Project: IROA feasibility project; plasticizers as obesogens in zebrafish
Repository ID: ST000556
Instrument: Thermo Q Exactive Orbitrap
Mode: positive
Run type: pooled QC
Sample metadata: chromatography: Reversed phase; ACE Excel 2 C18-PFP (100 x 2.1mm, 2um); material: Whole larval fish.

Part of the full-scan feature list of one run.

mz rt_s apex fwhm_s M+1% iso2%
157.077 53 7.6e5 2 5 -
144.065 53 5.7e5 2 6 -
132.077 54 4.3e5 2 5 -
141.959 55 2.3e6 65 - -
104.070 55 8.5e6 2 5 -
114.066 55 2.5e7 3 5 -
136.048 55 3.2e6 3 4 -
249.106 55 2.2e6 3 8 1
79.018 55 2.1e6 64 - -
227.125 55 1.8e6 2 8 1
152.022 55 4.0e5 4 5 7
274.083 57 3.7e5 2 8 5
139.042 57 2.5e6 2 4 4
161.024 57 1.1e6 2 4 5
269.062 61 4.2e6 3 9 8
136.043 61 1.6e6 3 4 5
140.068 61 7.2e5 49 - -
112.032 61 3.8e6 3 1 -
89.030 61 2.5e6 3 - -
135.035 61 1.9e6 3 - -
113.030 61 3.6e5 3 - -
102.034 63 7.8e5 63 - -
118.086 67 1.8e7 3 6 -
72.081 67 1.0e6 3 5 -
115.029 72 4.5e5 2 - -
150.058 83 1.3e7 3 5 5
133.032 83 1.5e6 3 5 4
104.053 83 6.2e5 3 4 5
129.052 86 5.2e5 3 4 -
159.969 94 1.3e6 64 - -
105.037 97 1.4e6 3 5 6
227.076 97 3.7e5 3 9 9
143.996 100 1.2e6 68 - -
139.982 103 7.9e5 65 - -
128.019 104 3.9e5 64 - -
84.960 106 6.0e5 68 - -
145.513 108 5.7e6 8 - -
287.980 108 4.9e5 7 - -
239.095 109 3.7e5 4 19 -
210.060 110 5.5e7 4 - -
147.029 110 2.9e7 4 5 -
193.034 110 1.5e7 4 7 2
139.003 110 1.4e7 4 7 -
308.020 110 1.3e7 4 7 2
157.013 110 1.2e7 4 7 1
212.007 110 1.1e7 5 14 -
83.061 110 1.5e6 6 - -
423.007 110 8.3e5 5 15 -
437.970 110 5.5e5 4 - -
87.007 110 5.0e5 4 - -
129.018 110 6.8e7 4 6 1
175.024 110 2.7e7 4 7 1
111.008 110 4.6e6 4 6 1
145.023 110 1.1e6 4 - -
215.015 110 7.7e7 4 7 2
407.042 110 4.8e6 4 15 4
238.092 110 4.0e6 4 - -
230.990 110 1.6e6 4 - -
199.054 110 1.5e6 4 - -
224.076 110 7.0e5 4 - -
615.033 110 5.2e5 4 - -
409.018 110 4.0e5 4 19 -
221.036 110 7.3e6 4 - -
134.035 110 6.6e6 4 - -
216.081 110 5.0e6 4 - -
211.065 110 3.6e6 4 - -
311.031 110 3.5e6 4 - -
152.046 110 2.9e6 4 - -
308.523 110 2.8e6 4 32 -
181.043 110 2.6e6 4 - -
163.033 110 1.1e6 4 - -
413.062 110 9.3e5 4 9 3
438.980 110 8.4e5 4 15 12
226.055 110 6.8e5 4 5 -
311.531 110 5.4e5 3 - -
244.112 110 3.8e5 4 - -
136.508 111 9.4e5 7 - -
253.066 111 4.5e5 4 - -
118.086 111 2.5e6 9 - -
219.994 111 5.0e5 6 - -
116.024 111 4.4e5 3 - -
122.510 112 8.0e5 7 - -
166.026 112 7.6e5 6 - -
154.518 112 5.3e6 7 10 -
157.020 112 9.4e5 8 14 -
189.004 112 5.7e5 6 - -
157.528 112 5.1e5 6 - -
148.523 112 5.6e5 7 - -
131.515 112 5.3e5 7 - -
146.014 112 5.1e5 8 - -
276.986 113 3.8e5 5 8 -
116.053 122 1.3e6 4 4 6
99.531 124 3.9e6 18 - -
143.996 124 1.3e6 16 - -
158.961 124 4.6e5 17 - -
83.022 124 3.7e5 16 - -
159.969 125 1.3e6 17 - -
88.023 125 2.0e6 18 - -
125.986 126 2.3e6 18 - -
182.985 126 1.3e6 18 - -
84.960 126 6.7e5 17 - -
128.019 126 4.0e5 17 - -
139.982 126 8.4e5 18 - -
102.034 128 3.8e5 17 - -
90.526 128 6.8e6 18 0 2
79.018 128 1.9e6 18 - -
70.013 128 5.5e5 19 - -
81.521 128 4.9e5 17 - -
91.027 128 4.4e5 17 - -
99.011 130 9.8e5 3 - -
111.517 130 4.6e5 3 - -
111.021 130 5.2e5 3 - -
206.999 130 1.7e6 8 - -
85.011 131 6.7e5 1 - -
194.977 131 3.8e5 7 - -
150.007 131 1.4e6 6 14 -
203.041 132 4.8e6 4 16 -
140.074 132 4.3e6 5 5 -
297.998 132 8.2e5 4 - -
151.007 132 5.5e5 4 - -
149.027 132 5.4e5 3 - -
330.042 132 3.6e5 5 - -
160.994 132 1.4e6 6 - -
83.061 132 9.6e5 7 - -
289.003 132 8.6e5 5 20 19
161.003 132 5.1e5 4 - -
105.037 132 5.0e8 4 5 5
145.029 132 1.1e8 4 4 5
142.021 132 5.4e7 5 - -
87.026 132 1.4e7 4 5 5
123.047 132 6.0e6 5 - -
106.036 132 4.0e6 4 - -
144.017 132 1.3e6 4 - -
161.024 132 1.0e6 4 - -
134.032 132 8.1e5 4 - -
191.022 132 5.9e5 7 22 -
129.055 132 3.7e5 4 - -
143.019 132 5.5e6 4 - -
329.039 132 2.6e6 5 - -
179.004 132 6.5e5 6 - -
143.520 132 5.3e5 4 - -
301.004 132 3.7e5 4 - -
299.006 132 2.5e6 5 - -
142.522 133 4.8e6 5 - -
140.068 133 1.0e6 270 5 28
85.011 133 8.3e5 2 - -
77.005 133 7.4e5 4 - -
204.038 133 6.8e5 4 - -
227.076 133 5.6e5 3 - -
132.102 133 1.5e7 3 7 -
86.096 133 1.1e6 4 10 -
139.042 133 1.1e6 5 - -
269.045 133 5.4e5 4 - -
81.000 133 3.9e5 5 - -
145.077 134 4.4e5 2 - -
101.514 134 1.0e6 7 - -
105.031 134 1.0e6 1 - -
111.021 135 5.7e5 4 - -
122.027 135 6.6e5 5 - -
111.517 135 4.7e5 3 - -
110.519 135 8.5e6 5 - -
119.524 135 1.2e6 3 - -
99.011 135 1.0e6 3 - -
222.972 135 9.6e5 4 7 8
70.013 135 4.1e5 1 - -
102.034 143 5.4e5 52 - -
83.022 147 3.6e5 13 2 -
142.164 150 2.3e7 4 6 1
141.158 150 2.7e6 4 - -
96.159 150 1.2e6 4 5 -
125.986 150 2.9e6 375 4 -
79.018 150 2.4e6 302 - -
141.959 151 2.3e6 225 - -
138.122 152 4.6e7 4 0 -
132.102 152 1.6e7 4 7 -
86.096 152 1.0e6 4 - -
83.060 152 5.9e5 6 6 -
91.113 152 3.3e6 4 - -
137.119 152 1.2e6 4 - -
88.023 203 2.2e6 239 1 -
188.101 203 1.4e7 5 3 -
171.075 203 1.2e6 5 - -
136.076 203 3.8e5 5 - -
182.081 203 5.7e6 5 11 1
142.096 203 7.4e5 5 3 -
165.054 204 5.8e5 5 11 -
144.065 224 1.6e6 5 7 1
102.034 265 3.6e5 111 - -
143.996 281 1.4e6 238 - -
159.969 289 1.5e6 221 - -
139.982 301 9.1e5 223 - -
128.019 301 4.6e5 213 - -
102.970 309 6.1e5 200 - -
84.960 309 1.0e6 205 - -
83.022 323 4.6e5 194 - -
182.985 342 1.4e6 245 - -
90.055 365 5.5e5 55 - -
172.106 377 5.4e7 3 3 -
126.101 377 7.7e6 3 2 -
120.081 377 3.4e6 3 8 -
